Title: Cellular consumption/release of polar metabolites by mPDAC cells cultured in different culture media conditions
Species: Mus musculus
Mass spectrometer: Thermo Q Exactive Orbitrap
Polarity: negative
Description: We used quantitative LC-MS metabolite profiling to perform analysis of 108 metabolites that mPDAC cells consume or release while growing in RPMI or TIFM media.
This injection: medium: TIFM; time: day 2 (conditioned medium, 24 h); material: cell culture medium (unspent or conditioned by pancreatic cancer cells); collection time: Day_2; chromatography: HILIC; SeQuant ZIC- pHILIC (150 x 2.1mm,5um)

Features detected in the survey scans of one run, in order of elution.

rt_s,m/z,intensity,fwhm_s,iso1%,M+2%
703,313.972,1.3e5,25,-,-
703,392.946,1.1e5,24,-,-
703,306.982,1.1e5,18,-,-
703,580.103,6.6e4,13,-,-
703,368.915,4.6e4,13,-,-
703,358.890,3.0e4,19,-,-
703,412.028,2.7e4,12,-,-
703,360.014,2.2e4,13,-,-
705,76.971,1.4e5,24,-,-
705,235.994,1.2e5,34,-,-
705,390.872,6.9e4,17,-,-
705,313.893,5.0e4,25,-,-
705,294.883,2.9e4,13,-,-
705,350.863,2.5e4,11,-,-
705,122.026,2.5e4,5,-,-
705,105.039,2.5e4,33,-,-
705,238.987,2.1e4,21,-,-
705,865.172,2.1e4,5,-,-
705,163.989,2.0e4,15,-,-
706,152.988,1.9e5,13,-,-
706,482.106,1.4e5,19,19,-
706,254.923,1.2e5,17,-,-
706,384.960,9.5e4,17,-,-
706,175.948,8.7e4,21,-,-
706,241.003,7.2e4,21,-,-
706,176.945,5.8e4,23,-,-
706,176.953,3.3e4,11,-,-
706,271.937,3.1e4,21,-,-
706,470.924,2.5e4,24,-,-
707,408.882,1.7e5,17,22,-
707,504.871,6.9e4,15,27,-
707,278.923,3.9e4,24,-,-
707,260.895,2.9e4,15,-,-
707,113.000,2.8e4,68,-,-
707,131.047,2.2e4,41,-,-
708,356.901,5.6e4,21,-,-
708,410.957,4.0e4,19,-,-
708,152.048,3.2e4,22,-,-
708,327.073,2.5e4,8,-,-
708,338.890,2.3e4,21,-,-
708,434.879,2.3e4,13,-,-
710,253.926,1.5e5,21,25,-
710,342.932,7.9e4,18,-,-
710,332.979,4.7e4,21,-,-
710,391.949,3.3e4,25,-,-
710,196.931,2.9e4,7,-,-
710,108.030,2.7e4,16,-,-
710,144.031,2.4e4,53,-,-
710,488.934,2.3e4,8,-,-
710,195.073,2.3e4,13,-,-
711,265.975,8.6e4,15,-,-
711,329.142,4.2e4,11,-,-
711,96.974,3.2e4,10,-,-
711,127.012,2.9e4,17,-,-
711,264.969,2.8e4,17,-,-
711,199.474,2.5e4,17,-,-
712,116.036,3.1e4,50,-,-
713,152.004,2.4e4,45,-,-
714,203.058,2.9e4,32,-,-
716,523.061,1.2e5,12,21,-
716,282.965,1.1e5,21,-,-
716,212.039,8.1e4,12,-,-
716,393.047,3.6e4,11,-,-
716,637.898,3.3e4,12,-,-
716,263.964,2.5e4,24,-,-
716,304.921,2.2e4,16,-,-
716,668.055,2.2e4,16,-,-
717,445.019,1.1e5,11,15,-
717,416.969,9.4e4,12,-,-
717,447.066,7.7e4,16,18,-
717,180.054,5.1e4,13,-,-
717,685.118,4.2e4,12,-,-
717,545.043,3.8e4,21,-,-
717,435.069,3.6e4,11,-,-
717,361.032,3.5e4,10,-,-
717,343.953,3.0e4,19,-,-
717,273.015,3.0e4,10,-,-
717,120.013,2.3e4,52,-,-
717,349.004,2.1e4,7,-,-
718,357.002,2.3e5,15,9,-
718,154.976,2.3e5,12,-,-
718,519.056,5.9e4,11,-,-
718,378.985,5.9e4,11,-,-
718,324.922,3.6e4,11,-,-
718,265.045,3.6e4,16,-,-
718,160.964,2.8e4,12,-,-
718,140.073,2.4e4,61,-,-
718,220.985,2.3e4,12,-,-
718,707.100,2.1e4,7,-,-
719,156.983,9.5e4,12,-,-
719,444.918,8.1e4,16,-,-
719,287.965,7.7e4,11,-,-
719,232.954,5.4e4,12,-,-
719,281.007,3.3e4,17,-,-
719,440.977,2.8e4,12,-,-
719,370.982,2.4e4,10,-,-
719,512.966,2.3e4,12,-,-
719,522.895,2.1e4,16,-,-
719,662.406,2.0e4,15,-,-
720,365.943,7.8e4,13,-,-
720,588.948,3.7e4,19,-,-
720,244.966,3.4e4,42,-,-
720,234.961,3.1e4,12,-,-
720,369.950,2.7e4,10,-,-
720,443.921,2.6e4,15,-,-
720,469.048,2.5e4,19,-,-
720,306.079,2.2e4,16,-,-
722,226.944,2.6e5,15,-,-
722,414.981,1.7e5,17,17,-
722,492.958,4.5e4,19,-,-
722,514.909,3.3e4,10,-,-
722,310.932,2.8e4,15,-,-
722,300.981,2.4e4,13,-,-
722,229.954,2.4e4,11,-,-
722,361.964,2.1e4,18,-,-
722,241.967,2.1e4,10,-,-
722,160.951,2.0e4,52,-,-
723,358.954,2.4e5,18,14,6
723,510.969,1.8e5,17,26,-
723,436.932,1.1e5,22,30,-
723,291.972,2.2e4,10,-,-
723,553.707,2.1e4,6,-,-
724,368.062,2.8e4,12,-,-
724,116.026,2.3e4,50,-,-
725,275.091,1.9e5,11,11,-
727,504.871,6.9e4,17,30,-
727,220.025,2.6e4,21,-,-
728,276.105,1.3e5,13,-,-
728,334.102,4.6e4,55,-,-
728,154.064,3.5e4,24,-,-
728,119.000,3.4e4,11,-,-
728,314.890,2.9e4,17,-,-
728,113.050,2.5e4,55,-,-
728,294.882,2.4e4,16,-,-
728,87.046,2.1e4,28,-,-
728,236.931,2.1e4,12,-,-
728,391.871,2.0e4,10,-,-
729,221.033,1.6e5,28,-,-
729,332.901,6.7e4,17,-,-
729,350.097,6.4e4,13,-,-
729,332.862,4.3e4,34,-,-
729,474.178,4.1e4,11,-,-
729,122.010,2.8e4,13,-,-
729,238.912,2.2e4,16,-,-
729,81.046,2.0e4,22,-,-
730,124.008,1.3e5,52,-,-
730,336.901,8.7e4,38,-,-
730,188.094,3.9e4,22,-,-
730,238.130,3.3e4,28,-,-
730,410.880,2.2e4,15,-,-
730,362.061,2.2e4,13,-,-
730,302.003,2.1e4,22,-,-
731,78.920,4.4e4,38,-,-
731,224.918,3.7e4,33,-,-
731,350.864,3.5e4,16,-,-
731,143.036,3.2e4,56,-,-
731,220.938,2.2e4,22,-,-
731,310.011,2.1e4,12,-,-
731,265.150,2.1e4,24,-,-
733,170.998,2.0e5,63,-,-
733,135.946,1.4e5,18,-,-
733,137.942,5.9e4,18,-,-
733,297.975,4.8e4,12,-,-
733,277.967,3.9e4,39,-,-
733,485.138,3.4e4,23,-,-
733,270.105,2.7e4,7,-,-
733,320.014,2.2e4,12,-,-
734,173.959,2.5e5,34,14,-
734,208.936,2.2e5,18,-,-
734,154.949,1.8e5,36,-,-
734,252.886,1.6e5,47,-,-
734,272.885,1.1e5,56,-,-
734,210.933,1.0e5,15,-,-
734,80.917,4.9e4,40,-,-
734,414.879,4.7e4,17,32,-
734,311.171,4.1e4,27,-,-
734,149.010,3.5e4,13,-,-
734,231.943,3.1e4,12,-,-
734,325.187,2.9e4,42,-,-
735,298.120,8.1e4,13,-,-
735,411.093,8.0e4,34,27,-
735,158.945,5.7e4,28,-,-
735,233.926,5.4e4,21,-,-
735,423.971,3.0e4,6,-,-
735,209.936,2.8e4,13,-,-
735,335.905,2.7e4,12,-,-
735,147.050,2.5e4,15,-,-
735,337.901,2.4e4,36,-,-
735,339.203,2.0e4,16,-,-
736,286.914,4.3e4,17,-,-
736,474.847,2.9e4,17,-,-
736,155.948,2.5e4,18,-,-
736,288.911,2.0e4,13,-,-
737,298.916,4.0e4,36,-,-
737,132.869,2.5e4,51,-,-
737,499.153,2.1e4,24,-,-
737,753.663,2.1e4,19,-,-
739,234.923,3.9e4,11,-,-
739,253.886,2.5e4,35,-,-
739,196.905,2.3e4,36,-,-
740,212.061,1.8e5,16,-,-
740,205.037,7.0e4,16,-,-
740,273.885,2.8e4,55,-,-
740,662.397,2.5e4,18,-,-
740,320.898,2.2e4,32,-,-
740,194.050,2.1e4,12,-,-
741,496.899,9.4e4,13,-,-
741,156.938,7.7e4,15,-,-
741,423.916,2.7e4,5,-,-
742,226.944,1.9e5,16,-,-
742,400.911,1.7e5,12,16,-
742,245.954,8.6e4,13,-,-
742,169.987,7.2e4,10,-,-
742,147.041,6.2e4,15,-,-
742,142.918,2.8e4,54,-,-
742,242.963,2.6e4,67,-,-
742,405.111,2.4e4,11,-,-
742,264.953,2.3e4,15,-,-
742,553.695,2.2e4,7,-,-
742,133.993,2.1e4,39,-,-
743,323.932,9.1e4,12,29,-
743,240.075,8.2e4,24,-,-
743,324.929,5.6e4,15,-,-
743,334.961,4.9e4,8,-,-
743,159.479,4.1e4,23,-,-
743,138.981,3.6e4,13,-,-
743,314.603,3.5e4,16,-,-
743,677.099,3.3e4,17,-,-
743,288.013,2.7e4,12,-,-
743,94.972,2.6e4,10,-,-
743,382.900,2.3e4,15,-,-
743,367.454,2.2e4,11,-,-
743,521.135,2.2e4,6,-,-
745,116.929,1.0e5,42,-,-
745,148.966,1.0e5,12,-,-
745,105.937,3.7e4,75,-,-
745,630.215,3.5e4,16,-,-
745,313.934,3.2e4,29,-,-
745,184.063,2.8e4,57,-,-
745,478.888,2.6e4,13,-,-
745,184.038,2.5e4,15,-,-
746,315.105,1.5e5,15,-,-
746,655.116,6.4e4,15,27,-
746,306.069,6.0e4,8,-,-
746,243.049,4.7e4,12,-,-
746,709.129,3.6e4,13,-,-
746,255.094,3.3e4,15,-,-
746,637.906,3.2e4,13,-,-
746,122.026,2.7e4,35,-,-
746,163.989,2.2e4,11,-,-
746,227.131,2.1e4,48,-,-
746,675.184,2.1e4,7,-,-
747,633.134,1.5e5,13,23,-
747,353.152,9.2e4,16,-,-
747,184.970,3.4e4,45,-,-
747,253.079,2.5e4,25,-,-
747,299.112,2.1e4,11,-,-
748,76.971,1.7e5,19,-,-
748,94.994,5.6e4,12,-,-
748,653.201,4.8e4,12,-,-
748,731.110,3.0e4,16,-,-
748,753.093,2.1e4,11,-,-
750,166.959,4.0e4,50,-,-
750,256.993,3.7e4,25,-,-
751,227.080,2.0e5,13,-,-
751,285.124,6.2e4,15,-,-
751,290.959,3.3e4,8,-,-
751,140.920,2.9e4,35,-,-
751,614.152,2.6e4,13,-,-
751,143.109,2.1e4,23,-,-
752,235.956,1.3e5,32,-,-
752,288.952,9.0e4,13,-,-
752,90.996,7.6e4,12,-,-
752,264.962,6.2e4,10,-,-
752,158.011,6.0e4,34,-,-
752,492.188,4.0e4,11,-,-
752,330.864,3.8e4,44,-,-
752,287.956,2.8e4,8,-,-
752,116.036,2.4e4,8,-,-
752,212.981,2.1e4,10,-,-
753,88.989,2.3e5,13,-,-
753,254.884,1.8e5,50,-,-
753,262.955,1.5e5,11,-,-
753,270.105,1.4e5,10,-,-
753,352.112,1.3e5,10,-,-
753,370.872,8.2e4,7,27,-
753,292.894,7.2e4,13,-,-
753,340.933,6.2e4,8,-,-
753,239.142,6.1e4,63,-,-
753,122.969,4.7e4,45,-,-
753,366.930,3.5e4,10,-,-
753,263.955,2.0e4,8,-,-
754,174.956,1.5e5,34,-,-
754,406.906,8.1e4,30,-,-
754,200.988,7.8e4,40,-,-
754,195.908,7.2e4,56,-,-
754,247.059,6.3e4,8,-,-
754,210.974,6.3e4,13,-,-
754,188.941,4.8e4,40,-,-
754,484.884,3.8e4,16,-,-
754,192.913,2.5e4,13,-,-
754,209.978,2.0e4,11,-,-
756,111.010,2.4e5,4,-,-
756,216.983,8.7e4,7,-,-
756,255.086,8.0e4,8,-,-
756,258.923,5.4e4,54,-,-
756,272.073,4.2e4,25,-,-
756,228.934,3.5e4,11,-,-
756,189.042,3.4e4,30,-,-
756,456.087,2.8e4,11,-,-
756,134.974,2.2e4,28,-,-
757,348.905,1.2e5,7,-,-
757,272.924,8.7e4,6,-,-
757,162.962,3.3e4,15,-,-
757,145.052,2.5e4,63,-,-
757,157.052,2.0e4,63,-,-
758,76.971,1.9e5,8,-,-
758,85.030,1.7e5,5,-,-
758,252.917,8.3e4,11,-,-
758,271.927,7.1e4,7,-,-
759,174.939,1.5e5,10,-,-
759,91.023,2.3e4,25,-,-
759,464.094,2.2e4,7,-,-
760,450.952,2.1e5,13,-,-
760,301.016,9.5e4,16,-,-
760,138.972,8.1e4,51,-,-
760,94.978,6.8e4,12,-,-
760,359.005,6.3e4,6,-,-
760,197.960,5.4e4,41,-,-
760,158.936,4.4e4,8,-,-
760,105.039,2.4e4,6,-,-
760,115.954,2.2e4,5,-,-
760,75.477,2.2e4,11,-,-
762,118.943,1.2e5,16,-,-
762,378.994,8.4e4,6,-,-
762,166.995,5.2e4,23,-,-
762,340.922,3.7e4,12,-,-
762,172.972,3.4e4,45,-,-
763,173.017,1.0e5,8,-,-
763,218.946,6.4e4,8,-,-
763,523.381,5.3e4,23,-,-
763,432.941,4.2e4,7,-,-
763,159.415,4.0e4,7,-,-
763,138.010,3.9e4,6,-,-
763,98.797,3.8e4,12,-,-
764,196.925,1.8e5,7,-,-
764,216.911,1.8e5,11,-,-
764,94.994,8.4e4,26,-,-
764,216.021,8.0e4,10,-,-
764,336.862,5.7e4,7,-,-
764,159.532,5.0e4,13,-,-
764,271.320,4.4e4,21,-,-
764,120.973,3.7e4,27,-,-
764,141.648,2.9e4,11,-,-
765,191.002,2.2e5,6,-,-
765,191.038,2.0e5,15,-,-
765,391.036,1.7e5,8,-,-
765,147.031,1.4e5,12,-,-
765,199.046,1.2e5,17,-,-
765,98.957,8.5e4,11,-,-
765,159.473,7.2e4,10,-,-
765,350.358,4.8e4,23,-,-
765,192.244,4.7e4,21,-,-
765,395.752,4.4e4,18,-,-
765,97.521,4.0e4,20,-,-
765,451.952,3.2e4,11,-,-
766,112.013,1.8e5,18,-,-
766,310.972,1.5e5,10,-,-
766,159.536,6.6e4,13,-,-
766,159.417,6.5e4,11,-,-
766,463.822,5.9e4,10,-,-
766,464.111,5.7e4,12,-,-
766,586.760,5.6e4,18,-,-
766,667.987,5.6e4,11,-,-
766,360.119,5.3e4,14,-,-
766,256.744,5.3e4,19,-,-
766,667.467,5.1e4,10,114,-
766,264.923,4.6e4,18,-,-
766,184.704,4.6e4,18,-,-
766,158.589,4.4e4,19,-,-
766,136.087,4.3e4,23,-,-
766,74.994,4.3e4,21,-,-
766,144.137,4.2e4,20,-,-
766,384.521,4.1e4,11,-,-
766,146.693,4.0e4,17,-,-
766,96.133,4.0e4,15,-,-
766,152.012,3.9e4,8,-,-
766,130.846,3.9e4,18,-,-
766,329.090,3.9e4,10,-,-
766,86.409,3.8e4,20,-,-
766,85.179,3.6e4,12,-,-
766,104.413,3.6e4,24,-,-
766,109.795,3.6e4,18,-,-
766,74.218,3.4e4,7,-,-
766,260.967,3.3e4,10,-,-
766,74.844,3.2e4,20,-,-
766,102.876,3.0e4,14,-,-
768,191.044,2.7e5,12,-,-
768,212.991,2.1e5,14,-,-
768,134.037,1.1e5,12,-,-
